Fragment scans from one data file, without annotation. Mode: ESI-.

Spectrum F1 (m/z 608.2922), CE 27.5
(61.988 100)

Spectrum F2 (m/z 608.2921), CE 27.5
(61.988 100)

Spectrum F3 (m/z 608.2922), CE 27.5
(61.988 100)

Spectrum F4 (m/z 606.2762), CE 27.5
(61.988 100)

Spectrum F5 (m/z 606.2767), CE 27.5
(61.988 100)

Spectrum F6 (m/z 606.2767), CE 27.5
(61.988 100)

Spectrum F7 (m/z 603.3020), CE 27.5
(60.993 17),
(88.004 5),
(88.988 100),
(89.024 43)

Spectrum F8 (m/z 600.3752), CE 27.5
(61.988 100)

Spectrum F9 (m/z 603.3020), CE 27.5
(60.993 17),
(88.004 4),
(88.988 100),
(89.024 44)

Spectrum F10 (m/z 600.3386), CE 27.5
(61.988 100)

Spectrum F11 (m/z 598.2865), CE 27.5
(61.988 100)

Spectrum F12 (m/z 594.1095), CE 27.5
(59.014 11),
(61.988 100),
(268.037 29),
(283.061 78),
(285.040 5),
(286.044 5),
(489.340 4)

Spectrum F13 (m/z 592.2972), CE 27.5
(61.988 100)

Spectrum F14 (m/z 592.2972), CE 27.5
(61.988 100)

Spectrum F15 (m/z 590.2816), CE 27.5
(61.988 100)

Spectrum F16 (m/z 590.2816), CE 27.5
(61.988 100),
(283.060 4)

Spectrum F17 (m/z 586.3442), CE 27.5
(61.988 100)

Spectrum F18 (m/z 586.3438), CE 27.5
(61.988 100)

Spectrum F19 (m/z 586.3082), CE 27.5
(61.988 100)

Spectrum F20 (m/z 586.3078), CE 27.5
(61.988 100)

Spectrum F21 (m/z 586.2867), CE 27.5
(61.988 100),
(135.045 5),
(161.024 14),
(431.243 7),
(523.291 33)

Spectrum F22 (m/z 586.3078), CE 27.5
(61.988 100)

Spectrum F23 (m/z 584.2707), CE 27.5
(61.988 100),
(69.943 7),
(133.030 9),
(135.045 15),
(161.024 40),
(179.035 7),
(429.227 19),
(447.240 8),
(521.275 80),
(522.279 5)

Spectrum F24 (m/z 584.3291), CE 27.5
(61.988 100)

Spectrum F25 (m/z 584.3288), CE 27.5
(61.988 100)

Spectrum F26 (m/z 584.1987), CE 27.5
(61.988 100)

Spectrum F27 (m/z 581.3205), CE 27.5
(61.988 100)

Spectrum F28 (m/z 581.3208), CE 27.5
(61.988 100)

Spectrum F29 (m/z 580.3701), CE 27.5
(61.988 100)

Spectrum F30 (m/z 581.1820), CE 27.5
(78.959 100),
(99.926 10),
(115.921 39),
(116.929 27),
(152.996 29),
(171.007 15),
(172.954 8),
(178.884 14),
(179.892 38),
(180.900 27),
(196.895 47),
(235.918 10),
(236.926 29),
(581.182 99)

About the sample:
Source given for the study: Robinia pseudoacacia
Acquired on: Q Exactive
Data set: Reference metabolome of Robinia pseudoacacia, several tissues, redundant spectra removed
